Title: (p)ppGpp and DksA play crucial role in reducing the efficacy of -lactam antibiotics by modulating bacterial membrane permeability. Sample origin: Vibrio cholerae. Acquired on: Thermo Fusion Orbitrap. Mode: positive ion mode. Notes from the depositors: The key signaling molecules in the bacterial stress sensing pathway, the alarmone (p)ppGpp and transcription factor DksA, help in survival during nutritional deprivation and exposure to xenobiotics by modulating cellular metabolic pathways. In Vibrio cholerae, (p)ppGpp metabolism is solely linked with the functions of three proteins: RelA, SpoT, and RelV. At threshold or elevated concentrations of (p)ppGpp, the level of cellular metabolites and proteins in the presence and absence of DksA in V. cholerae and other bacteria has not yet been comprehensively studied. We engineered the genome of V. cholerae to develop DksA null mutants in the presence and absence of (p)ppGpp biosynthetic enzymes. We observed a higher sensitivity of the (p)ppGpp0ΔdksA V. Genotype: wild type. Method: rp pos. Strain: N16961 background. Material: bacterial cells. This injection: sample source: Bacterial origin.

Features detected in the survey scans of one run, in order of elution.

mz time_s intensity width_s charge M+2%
147.1200 573 3.1e4 40 - -
263.0563 573 2.9e4 11 - -
268.1544 573 2.2e4 7 - -
253.1798 573 1.9e4 32 - -
148.9752 573 1.4e4 16 - -
207.1591 573 1.0e4 11 - -
159.9692 573 1.0e4 26 - -
121.0649 573 1.0e4 12 - -
312.2172 575 3.1e4 12 - -
219.1381 575 2.8e4 12 - -
214.1131 575 2.6e4 57 - -
247.1693 575 1.9e4 19 - -
478.3679 575 1.6e4 23 - -
339.2895 575 1.2e4 9 - -
349.2002 575 1.1e4 19 - -
282.2040 575 1.1e4 7 - -
249.1488 577 4.6e4 7 - -
293.1358 577 4.5e4 7 - -
287.1253 577 4.5e4 9 - -
162.9914 577 4.1e4 35 - -
259.1303 577 3.6e4 11 - -
325.2714 577 3.3e4 11 - -
407.3017 577 3.1e4 14 - -
273.2063 577 2.8e4 33 - -
373.3788 577 2.4e4 7 - -
467.7438 577 2.2e4 51 - -
303.2894 577 1.9e4 16 - -
245.1510 577 1.6e4 9 - -
277.0719 577 1.6e4 16 - -
231.1366 577 1.6e4 11 - -
122.9295 577 1.4e4 37 - -
448.1168 577 1.4e4 23 - -
163.9876 577 1.3e4 14 - -
97.0649 577 1.0e4 16 - -
227.1644 578 2.3e4 23 - -
215.1642 578 2.1e4 565 - -
327.1566 578 1.6e4 11 - -
429.3575 578 1.5e4 16 - -
123.0554 578 1.4e4 39 - -
245.0785 578 1.2e4 23 - -
